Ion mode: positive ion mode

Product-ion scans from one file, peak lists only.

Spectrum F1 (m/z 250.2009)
98.9844	999
194.1180	324
196.1699	264
195.0872	231
232.1336	45

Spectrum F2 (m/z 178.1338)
178.1344	999
69.0275	22

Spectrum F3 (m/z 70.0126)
56.9651	999
67.5100	301
58.5048	120

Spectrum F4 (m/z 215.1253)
215.1257	999
195.0867	110
194.1182	104
196.0953	30
195.1380	7
193.9896	6

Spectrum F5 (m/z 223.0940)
194.1179	999
195.0856	435
200.9728	398
195.1019	261
69.9489	184
69.9563	145
156.9833	128
206.1163	85
196.0965	80
195.1375	62
177.9567	56

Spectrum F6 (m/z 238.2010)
194.1169	999
195.0862	733
196.0938	337
70.9539	140
59.0493	133
195.1028	133
196.1697	117
62.9731	53
89.1197	52
220.1719	51
117.0912	44
116.8997	44

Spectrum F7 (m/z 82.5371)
71.0290	999
70.9434	251
55.0544	93
72.0051	78

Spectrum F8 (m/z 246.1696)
194.1174	999
195.0866	482
195.0659	232
195.1014	213
69.9497	158
196.1703	132
225.8873	119
69.9562	79
195.1374	45
130.0654	45

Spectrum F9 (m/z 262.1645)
195.0628	999
194.1174	567
195.0871	466
226.8935	371
195.1014	324
69.9499	143
69.8780	126
180.8877	106
208.8830	69

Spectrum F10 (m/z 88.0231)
60.9581	999
86.0643	61

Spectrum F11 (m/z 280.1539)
194.1185	999
195.0633	628
195.1029	299
69.9609	288
226.8941	177
194.1540	123
150.0266	112
280.1553	107
196.1691	88
180.8889	51
250.0574	49
103.9590	48
262.1422	48
149.0226	47
103.0188	44
178.9200	43
266.1720	42

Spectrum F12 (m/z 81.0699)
81.0701	999
79.0544	839
53.0390	158

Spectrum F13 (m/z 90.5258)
70.3278	999
60.9578	287
65.0387	196

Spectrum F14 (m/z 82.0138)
71.0293	999
70.0447	432
80.0347	82
56.9650	81
62.0240	71
82.0137	67

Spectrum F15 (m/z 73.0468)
73.0467	999
55.0545	430
61.0106	276
62.9897	83
56.0579	69
70.1256	22

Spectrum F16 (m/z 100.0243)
70.4325	999
70.3440	846
58.9430	569
57.9351	267
79.8217	207
93.8964	195
50.3326	176
86.4048	176
70.4806	172
68.7202	171
96.5813	170
57.7506	154

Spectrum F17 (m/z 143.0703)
83.9260	999
70.0734	959
54.9733	933
60.0250	896
74.0682	839

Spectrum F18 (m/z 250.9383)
69.0697	999
98.9839	286
97.1362	100
64.9821	71
118.9988	70

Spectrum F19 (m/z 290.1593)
69.0389	999
195.1029	423
194.1171	407
69.9507	387
122.0975	88
195.1377	85
69.9574	79
123.0681	72
254.9136	66
110.0705	66
242.8098	65
180.9002	64
139.8727	63
162.0003	60

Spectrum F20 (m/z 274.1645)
69.5142	999
95.0857	158
199.1057	146
87.8175	146
55.5499	139
135.7200	136
123.8084	127
110.2910	124
90.2029	120
86.7363	114

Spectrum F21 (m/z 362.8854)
90.9766	999
158.9640	430
226.9512	147

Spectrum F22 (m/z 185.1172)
121.1009	999
93.0698	636
185.1155	631
107.0854	602
117.9797	601
71.0493	553
81.0702	545
139.1111	452
69.0699	424
125.0598	413
125.0958	392
79.0543	371
53.9394	367
167.1070	332
113.0594	329
97.0645	318
179.9550	303
149.0963	283
85.0285	278
67.0544	240
161.9446	240
109.1011	211
116.9720	189
55.0546	178
149.1324	159
83.0490	152
85.0650	139
111.0441	123
95.0852	120
101.0595	116
126.9560	112
123.0807	105
112.9763	104
87.0439	102
123.1168	97
83.0856	90

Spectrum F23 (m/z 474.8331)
69.0356	999
232.9278	137
97.1362	120
90.9765	113
330.8636	102
250.9386	84
380.8984	73
70.0532	66
269.2546	60

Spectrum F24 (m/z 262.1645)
226.8935	999
70.0653	398
180.8877	294
208.8825	274
69.9128	169
188.0705	143
69.9546	104
195.1066	75
97.1357	50

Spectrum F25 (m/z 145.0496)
55.9347	999
90.9476	540
69.9604	510
121.9663	363
72.9373	340
136.9532	331
74.9529	149
56.9426	128
118.9426	110
125.9605	82
108.9581	74

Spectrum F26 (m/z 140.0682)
57.9351	999
116.9717	267
56.9650	221
74.0963	201

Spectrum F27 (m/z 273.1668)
273.1669	999
69.2445	18
195.1041	7
194.1184	7

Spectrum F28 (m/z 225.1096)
225.1101	999
134.9042	106
195.1041	105
81.0700	94
71.0493	88
69.0698	81
123.0798	80
116.9661	72
79.0809	67
169.0970	65
158.1625	56

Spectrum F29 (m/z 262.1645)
226.8940	999
69.9544	483
180.8882	353
69.9603	235
208.8831	195
195.1038	171
194.1177	162
195.1384	74
158.0602	45
244.1688	41

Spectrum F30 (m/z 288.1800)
195.0714	999
195.1026	958
81.0694	690
173.8287	659
79.0536	629
70.9494	622

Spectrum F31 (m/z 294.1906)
68.2221	999
71.7193	945
195.1040	936
270.8412	860
52.3662	856
174.8356	839
71.8234	829
55.7524	828
62.5056	764

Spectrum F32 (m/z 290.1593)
195.1043	999
195.1379	397
97.1308	364
68.9886	330
130.0884	323
232.1090	323
94.0652	307
275.8867	286

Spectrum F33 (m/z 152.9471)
69.9969	999
56.5996	176

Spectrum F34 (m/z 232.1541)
195.1029	999
69.9610	521
212.9511	309
194.1184	303
105.0711	207
194.9411	194
106.0732	188
97.1305	115
195.0719	109
196.0910	93
148.1019	90
105.0788	88
139.9777	84
208.9905	84
75.9570	79
52.0179	77
147.9716	74
94.0815	74

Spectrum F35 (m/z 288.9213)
90.9765	999
220.9343	256

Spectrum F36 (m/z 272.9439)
90.9766	999
204.9567	93

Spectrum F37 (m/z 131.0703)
71.9295	999
89.9400	938
107.9506	926
93.0368	780
125.9613	718
91.0545	669
70.0794	653
90.9033	399
75.0260	380
72.9372	148
90.0611	93

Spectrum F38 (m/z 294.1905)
194.1175	999
236.1521	570
123.0803	534
107.8993	458
276.1596	452

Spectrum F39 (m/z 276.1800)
69.0718	999
194.1166	364
252.8729	295
208.8828	256
226.8933	246
180.8873	127
195.1037	122
122.9194	69
261.7387	61

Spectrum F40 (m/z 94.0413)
53.9396	999
68.9429	184
67.9354	75
51.9406	56
55.9409	51
94.0406	51
55.9016	44
